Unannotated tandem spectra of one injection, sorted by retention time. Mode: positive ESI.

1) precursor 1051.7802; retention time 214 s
(155.082 54)
(173.094 72)
(189.089 45)
(268.133 29)
(361.705 46)
(387.206 39)
(415.202 31)
(438.742 40)
(439.246 39)
(446.741 100)
(447.244 46)
(485.207 62)
(503.215 45)
(554.311 42)
(722.399 48)
(738.353 32)
(756.364 48)
(779.431 36)
(890.125 33)
(892.476 87)
(895.118 41)
(895.463 41)

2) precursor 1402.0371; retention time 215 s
(155.085 11)
(171.077 8)
(173.095 9)
(189.090 10)
(242.078 9)
(302.103 9)
(329.200 7)
(404.153 8)
(479.272 10)
(485.207 14)
(738.353 12)
(756.376 15)
(814.370 7)
(892.480 14)
(1014.523 10)
(1015.049 8)
(1135.094 10)
(1135.579 9)
(1234.629 11)
(1342.674 8)
(1397.702 12)
(1402.033 100)

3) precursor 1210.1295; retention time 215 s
(187.073 8)
(189.089 10)
(275.178 9)
(284.165 5)
(286.144 7)
(343.164 21)
(354.210 6)
(357.181 7)
(376.223 8)
(428.254 25)
(456.248 20)
(624.349 6)
(739.408 11)
(826.443 7)
(901.484 18)
(902.485 8)
(982.004 26)
(982.511 29)
(983.010 12)
(1079.579 7)
(1136.601 6)
(1210.135 100)

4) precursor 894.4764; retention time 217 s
(155.083 34)
(169.134 50)
(254.152 48)
(266.117 27)
(337.190 52)
(343.201 76)
(355.202 31)
(365.185 33)
(422.208 91)
(423.212 22)
(427.275 28)
(440.219 36)
(455.268 39)
(525.307 44)
(526.338 35)
(535.291 23)
(536.320 27)
(553.303 90)
(554.333 73)
(618.330 22)
(837.466 22)
(894.477 100)

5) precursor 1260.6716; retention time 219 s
(189.088 2)
(229.156 2)
(286.179 2)
(493.282 3)
(496.320 7)
(540.245 3)
(553.341 9)
(554.345 2)
(708.335 6)
(709.348 2)
(721.436 7)
(722.433 3)
(765.357 8)
(766.359 3)
(778.453 8)
(779.450 4)
(975.500 9)
(976.499 6)
(1003.572 3)
(1032.524 5)
(1033.514 3)
(1260.671 100)

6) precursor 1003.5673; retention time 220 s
(127.083 8)
(129.103 10)
(136.076 13)
(155.084 19)
(171.080 14)
(173.092 39)
(177.056 10)
(189.088 43)
(214.116 8)
(217.121 10)
(242.153 8)
(270.145 9)
(396.257 8)
(415.198 9)
(553.344 13)
(718.401 12)
(721.432 8)
(725.398 8)
(775.417 8)
(778.446 8)
(1001.555 9)
(1003.568 100)

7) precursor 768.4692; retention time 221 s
(120.083 8)
(129.104 9)
(143.120 7)
(155.083 28)
(172.108 7)
(173.094 14)
(177.057 34)
(187.107 8)
(230.116 12)
(240.173 12)
(268.167 21)
(309.099 13)
(325.190 26)
(327.206 7)
(396.270 13)
(424.260 24)
(425.264 10)
(495.296 11)
(594.369 14)
(598.361 100)
(599.364 31)
(768.470 13)

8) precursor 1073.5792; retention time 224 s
(171.077 26)
(188.104 17)
(189.089 11)
(242.152 19)
(270.148 32)
(341.185 33)
(398.206 12)
(412.260 14)
(440.255 23)
(511.294 14)
(513.285 25)
(570.306 31)
(641.344 19)
(768.428 12)
(784.396 12)
(954.497 27)
(955.499 11)
(988.028 43)
(988.528 41)
(989.026 19)
(989.534 11)
(1073.580 100)

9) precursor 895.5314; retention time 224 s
(155.083 10)
(189.088 11)
(217.121 51)
(254.151 20)
(285.194 18)
(313.190 23)
(327.205 18)
(367.238 16)
(398.280 19)
(410.243 11)
(426.277 29)
(470.266 86)
(471.269 23)
(566.336 14)
(571.313 33)
(580.351 11)
(583.349 14)
(651.424 13)
(679.421 100)
(680.421 39)
(681.426 10)
(895.532 75)

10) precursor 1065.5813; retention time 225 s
(171.078 14)
(173.093 12)
(188.106 11)
(189.089 11)
(242.152 17)
(270.146 22)
(341.186 25)
(398.208 11)
(440.255 16)
(483.300 10)
(511.291 11)
(513.283 15)
(570.308 23)
(641.338 16)
(768.430 12)
(784.393 13)
(954.497 29)
(955.505 12)
(980.024 28)
(980.532 34)
(981.033 24)
(1065.583 100)

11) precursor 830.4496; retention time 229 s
(86.097 11)
(155.083 13)
(171.078 15)
(189.087 7)
(242.153 14)
(263.142 31)
(264.145 8)
(270.145 17)
(299.177 6)
(320.162 25)
(327.171 19)
(398.208 15)
(419.230 7)
(455.229 7)
(483.299 17)
(511.292 23)
(512.294 8)
(540.315 8)
(568.313 16)
(589.304 100)
(590.306 40)
(830.449 45)

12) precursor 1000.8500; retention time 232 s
(171.077 20)
(284.163 20)
(396.194 24)
(428.181 53)
(432.225 87)
(433.229 21)
(453.212 20)
(499.789 54)
(500.292 28)
(538.304 15)
(602.332 50)
(603.333 19)
(715.419 34)
(770.338 30)
(771.347 17)
(824.374 22)
(824.871 18)
(827.363 28)
(880.915 16)
(903.008 29)
(903.513 24)
(998.570 100)

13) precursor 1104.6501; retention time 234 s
(173.092 5)
(189.088 4)
(229.155 5)
(230.116 4)
(383.235 29)
(384.235 8)
(396.228 5)
(414.240 6)
(415.242 4)
(482.304 11)
(495.293 8)
(524.289 8)
(595.366 4)
(623.357 30)
(624.361 13)
(625.361 4)
(694.432 10)
(695.447 4)
(722.424 98)
(723.431 44)
(724.428 8)
(1104.651 100)

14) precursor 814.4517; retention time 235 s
(70.066 5)
(86.097 5)
(155.082 23)
(172.111 6)
(226.158 10)
(242.153 5)
(254.152 21)
(263.141 22)
(311.174 19)
(320.163 22)
(382.212 15)
(396.223 7)
(467.304 11)
(495.298 21)
(496.298 5)
(552.313 9)
(553.317 5)
(555.303 5)
(573.308 100)
(574.309 38)
(575.312 6)
(814.449 30)

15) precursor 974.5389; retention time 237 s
(155.083 19)
(173.092 28)
(187.110 22)
(189.087 34)
(285.158 19)
(325.190 10)
(353.221 18)
(356.238 11)
(364.189 59)
(384.228 17)
(410.243 10)
(452.294 19)
(498.272 29)
(499.265 11)
(509.316 19)
(566.338 13)
(583.359 60)
(593.347 25)
(594.352 12)
(611.356 100)
(612.361 40)
(974.543 87)

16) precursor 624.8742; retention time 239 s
(175.107 1)
(331.955 1)
(393.974 3)
(413.979 2)
(415.977 2)
(455.991 3)
(475.999 3)
(477.992 4)
(540.010 12)
(541.014 1)
(558.023 4)
(622.033 100)
(623.036 17)

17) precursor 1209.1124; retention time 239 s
(171.077 12)
(245.188 3)
(255.068 5)
(256.167 8)
(277.048 7)
(284.162 27)
(285.164 4)
(299.140 3)
(355.202 3)
(412.222 7)
(415.258 100)
(416.260 20)
(428.179 10)
(486.302 5)
(543.313 7)
(656.406 7)
(770.345 11)
(771.343 3)
(827.361 6)
(1001.991 4)
(1195.531 6)
(1196.531 5)

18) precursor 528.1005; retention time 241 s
(86.098 2)
(126.021 3)
(157.134 3)
(183.153 2)
(185.130 8)
(211.145 2)
(229.157 2)
(231.170 2)
(255.067 8)
(256.070 1)
(274.039 11)
(277.049 100)
(278.053 11)
(283.045 8)
(291.193 1)
(293.014 2)
(295.055 3)
(298.211 1)
(311.022 1)
(329.036 2)
(347.059 1)
(460.253 1)

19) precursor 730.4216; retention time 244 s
(70.065 5)
(86.097 6)
(127.086 4)
(143.081 7)
(155.082 19)
(157.099 4)
(171.078 8)
(172.108 4)
(173.093 100)
(174.096 8)
(226.157 10)
(254.152 18)
(311.174 10)
(328.205 4)
(352.152 12)
(382.245 7)
(410.244 6)
(426.236 8)
(484.284 4)
(523.332 5)
(583.355 4)
(652.350 5)

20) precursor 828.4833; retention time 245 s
(127.087 5)
(129.103 5)
(155.082 40)
(157.098 6)
(173.093 6)
(226.157 17)
(254.152 34)
(255.152 5)
(283.180 5)
(311.174 27)
(329.184 100)
(330.186 18)
(382.246 15)
(410.243 24)
(411.250 7)
(481.317 9)
(509.310 19)
(510.320 5)
(663.384 5)
(738.420 7)
(819.478 12)
(820.486 7)

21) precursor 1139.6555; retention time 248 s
(217.121 20)
(226.156 5)
(254.152 9)
(311.176 7)
(367.237 5)
(410.241 7)
(470.265 25)
(471.272 7)
(523.330 16)
(524.333 7)
(529.313 6)
(557.314 11)
(583.351 11)
(642.406 15)
(643.408 6)
(670.398 44)
(671.401 18)
(824.478 4)
(923.540 41)
(924.544 19)
(925.545 6)
(1139.656 100)

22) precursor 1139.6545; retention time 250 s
(217.120 14)
(254.152 5)
(311.177 7)
(367.239 6)
(401.220 6)
(410.244 7)
(470.265 20)
(471.266 7)
(523.329 10)
(524.330 4)
(529.319 6)
(557.314 11)
(583.345 10)
(642.403 13)
(670.399 44)
(671.407 18)
(679.422 4)
(895.544 4)
(923.550 42)
(924.547 19)
(925.547 7)
(1139.655 100)

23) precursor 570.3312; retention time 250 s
(70.065 14)
(155.081 16)
(217.119 100)
(218.123 8)
(226.157 12)
(229.155 5)
(254.152 11)
(302.151 8)
(311.173 19)
(373.222 10)
(382.249 9)
(401.228 5)
(410.244 12)
(413.219 5)
(430.259 5)
(458.246 6)
(495.330 6)
(523.322 7)
(529.322 5)
(530.316 7)
(557.314 8)
(568.229 5)

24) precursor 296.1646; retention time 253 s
(96.081 11)
(110.060 40)
(120.080 8)
(124.076 100)
(125.083 28)
(136.076 23)
(164.072 32)
(180.104 13)
(211.124 32)
(212.132 15)
(213.134 10)
(224.132 10)
(225.140 24)
(239.158 11)
(265.138 9)
(269.132 17)
(270.136 19)
(271.143 11)
(283.145 23)
(284.153 10)
(285.162 68)
(286.164 21)

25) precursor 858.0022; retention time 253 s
(155.083 31)
(156.084 6)
(189.126 7)
(226.160 14)
(254.153 37)
(255.158 6)
(302.153 7)
(343.200 100)
(344.203 16)
(356.197 8)
(425.258 5)
(441.287 6)
(453.252 13)
(469.277 11)
(507.291 5)
(540.354 11)
(552.319 19)
(553.324 6)
(568.349 12)
(596.347 33)
(597.349 10)
(805.467 9)

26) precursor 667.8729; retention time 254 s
(70.066 5)
(129.103 6)
(143.118 6)
(155.079 10)
(169.133 5)
(172.075 6)
(183.151 10)
(197.128 8)
(211.144 12)
(214.119 7)
(226.119 9)
(226.157 4)
(229.156 100)
(230.155 14)
(241.094 4)
(254.154 5)
(294.162 5)
(311.173 6)
(331.131 5)
(407.268 5)
(584.236 8)
(601.262 5)

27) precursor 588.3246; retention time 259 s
(70.066 2)
(86.098 2)
(120.084 2)
(129.103 3)
(189.122 2)
(212.105 3)
(217.119 3)
(231.139 2)
(247.148 2)
(283.177 2)
(342.167 2)
(343.167 100)
(344.172 21)
(353.253 2)
(355.258 2)
(406.223 2)
(414.241 2)
(465.222 2)
(466.236 6)
(467.245 5)
(508.395 2)
(558.024 2)

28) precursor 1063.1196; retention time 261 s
(254.151 16)
(311.173 22)
(368.196 18)
(382.211 26)
(410.241 25)
(439.232 16)
(481.280 41)
(495.297 38)
(552.318 19)
(556.312 38)
(613.335 56)
(614.338 20)
(651.385 46)
(652.390 16)
(722.424 85)
(723.427 32)
(783.440 31)
(805.464 15)
(833.490 20)
(975.565 28)
(1050.599 100)
(1051.604 43)

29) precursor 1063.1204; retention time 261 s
(212.104 27)
(254.150 25)
(283.178 22)
(311.173 37)
(340.202 23)
(410.242 27)
(439.235 29)
(481.279 53)
(495.296 39)
(552.314 22)
(556.314 44)
(613.337 60)
(614.338 23)
(651.385 64)
(652.391 21)
(722.424 99)
(723.425 36)
(783.439 30)
(833.496 24)
(975.562 29)
(1050.599 100)
(1051.601 52)

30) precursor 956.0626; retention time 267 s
(142.939 5)
(155.082 10)
(229.156 44)
(252.133 3)
(268.166 7)
(271.059 7)
(286.179 18)
(325.191 5)
(383.231 100)
(384.236 22)
(424.260 4)
(438.275 4)
(482.300 4)
(524.288 6)
(580.347 3)
(595.340 3)
(623.359 7)
(624.361 3)
(736.446 6)
(807.471 3)
(906.540 11)
(907.541 6)

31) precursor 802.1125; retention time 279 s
(86.098 4)
(314.227 3)
(337.259 8)
(339.233 6)
(355.264 100)
(356.268 27)
(357.250 4)
(357.279 5)
(373.276 79)
(374.280 20)
(393.226 8)
(395.246 3)
(410.247 3)
(431.267 3)
(447.246 3)
(597.262 4)

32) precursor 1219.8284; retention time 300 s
(245.155 3)
(271.170 6)
(317.227 1)
(335.238 15)
(336.243 3)
(353.249 81)
(354.253 20)
(355.256 3)
(371.260 47)
(372.263 12)
(373.269 2)
(389.271 100)
(390.274 28)
(391.278 4)
(407.281 63)
(408.285 15)
(409.286 3)
(795.538 4)
(796.548 3)
(813.554 21)
(814.560 11)
(815.559 3)

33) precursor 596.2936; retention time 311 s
(299.141 28)
(300.142 4)
(417.233 4)
(457.177 4)
(576.272 10)
(578.285 14)
(579.284 3)
(593.290 3)
(594.184 4)
(594.278 84)
(596.293 100)

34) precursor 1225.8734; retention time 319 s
(337.254 2)
(355.264 59)
(356.268 15)
(357.271 2)
(373.275 100)
(374.279 26)
(375.282 4)
(391.286 7)
(392.289 2)
(781.565 2)
(782.565 1)
(799.574 8)
(800.578 4)
(801.581 1)
(817.584 26)
(818.588 13)
(819.591 4)

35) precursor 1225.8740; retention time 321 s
(355.263 84)
(356.269 29)
(373.272 100)
(374.278 15)
(431.280 8)
(799.580 6)
(801.582 4)
(817.586 18)
(818.584 6)
(965.525 5)
(981.976 7)

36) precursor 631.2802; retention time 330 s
(169.012 5)
(185.006 14)
(186.004 5)
(194.010 5)
(211.982 5)
(212.016 14)
(212.981 3)
(213.166 3)
(258.024 32)
(259.026 5)
(301.029 3)
(329.115 7)
(347.128 16)
(365.140 7)
(506.190 3)
(629.402 100)
(631.283 8)

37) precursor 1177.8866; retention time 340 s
(195.138 1)
(243.211 2)
(339.269 6)
(340.273 1)
(357.279 100)
(358.283 26)
(359.286 3)
(375.290 25)
(376.293 7)
(749.572 2)

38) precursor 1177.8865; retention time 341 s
(229.194 1)
(243.211 2)
(339.270 6)
(340.273 2)
(357.279 100)
(358.282 26)
(359.285 5)
(375.290 23)
(376.293 7)
(391.281 1)

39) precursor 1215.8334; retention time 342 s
(413.236 1)
(431.248 2)
(437.263 2)
(805.533 4)
(806.535 2)
(823.540 100)
(824.543 52)
(825.547 15)
(826.550 3)
(827.537 2)
(841.553 2)
(842.556 1)
(1215.830 2)

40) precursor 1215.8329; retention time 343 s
(435.248 1)
(437.264 1)
(805.531 2)
(806.539 1)
(819.510 2)
(820.511 2)
(821.525 43)
(822.528 21)
(823.540 100)
(824.543 51)
(825.544 16)
(826.549 3)
(827.538 2)
(1215.827 1)

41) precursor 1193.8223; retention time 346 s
(413.267 100)
(414.271 26)
(415.274 4)
(431.280 3)
(803.543 12)
(804.548 6)
(805.548 2)

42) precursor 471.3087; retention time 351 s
(105.067 3)
(121.097 3)
(147.119 3)
(179.144 4)
(184.072 7)
(249.112 3)
(349.277 4)
(395.295 3)
(411.222 3)
(413.267 11)
(429.234 6)
(435.250 14)
(436.252 5)
(445.226 4)
(447.247 6)
(448.243 4)
(469.285 5)
(471.309 100)

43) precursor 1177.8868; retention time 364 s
(195.138 1)
(243.211 1)
(321.258 1)
(339.269 8)
(340.272 2)
(357.280 100)
(358.283 33)
(359.286 4)
(375.290 24)
(376.293 6)
(393.300 3)
(767.583 4)
(768.587 2)
(785.594 19)
(786.597 11)
(787.600 3)

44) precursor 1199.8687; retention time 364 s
(357.280 1)
(415.283 100)
(416.286 27)
(417.289 4)
(433.293 12)
(434.296 3)
(608.420 1)
(807.575 18)
(808.579 10)
(809.581 3)

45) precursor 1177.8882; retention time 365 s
(189.164 1)
(195.138 2)
(215.180 2)
(229.196 1)
(243.211 2)
(321.259 2)
(339.269 13)
(340.272 3)
(357.280 100)
(357.817 2)
(358.038 1)
(358.283 52)
(359.286 7)
(375.290 34)
(376.294 9)
(377.297 1)
(393.301 4)
(767.583 6)
(768.588 3)
(785.594 27)
(786.598 15)
(787.601 4)

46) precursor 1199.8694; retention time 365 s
(357.280 2)
(413.267 3)
(415.283 100)
(416.286 26)
(417.290 4)
(433.293 13)
(434.297 3)
(608.420 1)
(608.923 1)
(807.576 16)
(808.579 9)
(809.581 2)

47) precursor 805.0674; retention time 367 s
(339.268 2)
(357.280 23)
(358.283 6)
(359.286 1)
(375.289 1)
(410.327 1)
(411.266 1)
(412.273 1)
(413.267 43)
(414.271 12)
(415.283 100)
(416.286 20)
(417.289 2)
(431.247 1)
(433.293 12)
(434.297 2)
(449.259 1)
(608.420 3)
(608.921 3)
(609.423 1)

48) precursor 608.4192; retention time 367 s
(135.117 5)
(195.137 4)
(215.179 4)
(261.184 4)
(275.201 4)
(339.268 5)
(357.280 100)
(358.283 28)
(402.260 5)
(410.256 6)
(411.266 6)
(413.236 7)
(429.232 20)
(430.235 6)
(431.248 30)
(432.253 7)
(447.242 25)
(448.246 7)
(449.259 31)
(450.262 7)
(465.255 7)
(467.267 11)

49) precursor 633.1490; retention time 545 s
(95.088 4)
(184.885 5)
(223.061 4)
(285.009 4)
(299.064 3)
(355.074 5)
(356.076 5)
(357.065 6)
(373.104 3)
(633.148 100)

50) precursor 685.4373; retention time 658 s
(107.965 5)
(132.987 6)
(137.056 6)
(158.961 9)
(163.073 6)
(179.072 11)
(181.082 6)
(183.063 7)
(197.077 7)
(209.078 6)
(216.924 5)
(221.115 5)
(237.109 6)
(251.125 5)
(309.165 6)
(323.150 5)
(341.160 6)
(365.222 5)
(683.349 6)
(683.457 5)
(683.639 6)
(685.438 100)

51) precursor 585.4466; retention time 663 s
(80.949 9)
(90.977 3)
(123.043 6)
(137.057 4)
(158.963 6)
(177.088 3)
(181.087 3)
(197.079 3)
(209.078 7)
(211.090 3)
(233.114 3)
(237.111 5)
(267.119 8)
(279.122 3)
(293.131 3)
(326.158 3)
(353.190 3)
(529.384 4)
(530.388 4)
(582.367 8)
(583.332 3)
(585.445 100)

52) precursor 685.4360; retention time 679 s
(685.436 100)

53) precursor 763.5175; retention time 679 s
(101.070 100)
(102.074 7)
(137.056 5)
(158.961 10)
(162.998 4)
(197.081 3)
(216.925 7)
(218.919 5)
(226.949 13)
(237.111 3)
(254.985 3)
(269.135 4)
(311.147 3)
(352.902 5)

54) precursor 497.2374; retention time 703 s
(90.977 24)
(91.976 5)
(123.042 6)
(158.964 100)
(159.965 5)
(193.084 6)
(221.115 6)
(226.950 42)
(237.109 14)
(251.120 5)
(267.121 10)
(277.140 4)
(293.133 5)
(294.937 11)
(423.238 4)
(494.319 10)
(494.565 6)
(495.248 9)
(495.311 6)

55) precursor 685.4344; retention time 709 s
(123.044 7)
(135.003 2)
(158.966 9)
(197.078 5)
(208.889 2)
(209.078 4)
(216.920 6)
(223.094 3)
(226.949 11)
(243.945 4)
(294.935 2)
(297.134 2)
(341.022 3)
(343.223 4)
(683.449 7)
(685.435 100)

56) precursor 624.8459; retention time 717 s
(104.992 1)
(123.042 3)
(132.988 2)
(156.988 2)
(158.964 9)
(216.923 8)
(218.920 2)
(226.951 12)
(229.924 1)
(287.941 2)
(331.953 2)
(393.969 3)
(415.970 3)
(416.957 2)
(455.989 3)
(475.990 3)
(477.996 4)
(540.002 13)
(558.020 4)
(621.414 3)
(622.028 100)
(623.034 17)

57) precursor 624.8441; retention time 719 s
(90.977 3)
(158.964 14)
(179.071 2)
(209.076 3)
(216.922 8)
(217.044 3)
(218.920 4)
(226.951 16)
(251.124 2)
(307.149 2)
(351.953 2)
(393.971 4)
(413.982 2)
(455.990 2)
(475.993 2)
(477.991 5)
(540.005 11)
(558.019 5)
(621.420 2)
(622.029 100)
(622.427 3)
(623.032 18)

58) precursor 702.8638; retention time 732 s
(90.976 8)
(158.963 27)
(200.951 7)
(226.952 100)
(280.896 11)
(282.893 5)
(306.892 5)
(362.925 10)
(430.910 6)

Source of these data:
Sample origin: Acinonyx jubatus
MS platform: maXis
Time: Day 4
Material: feces
Health: unhealthy
Method: C18 positive ESI maXis
Study: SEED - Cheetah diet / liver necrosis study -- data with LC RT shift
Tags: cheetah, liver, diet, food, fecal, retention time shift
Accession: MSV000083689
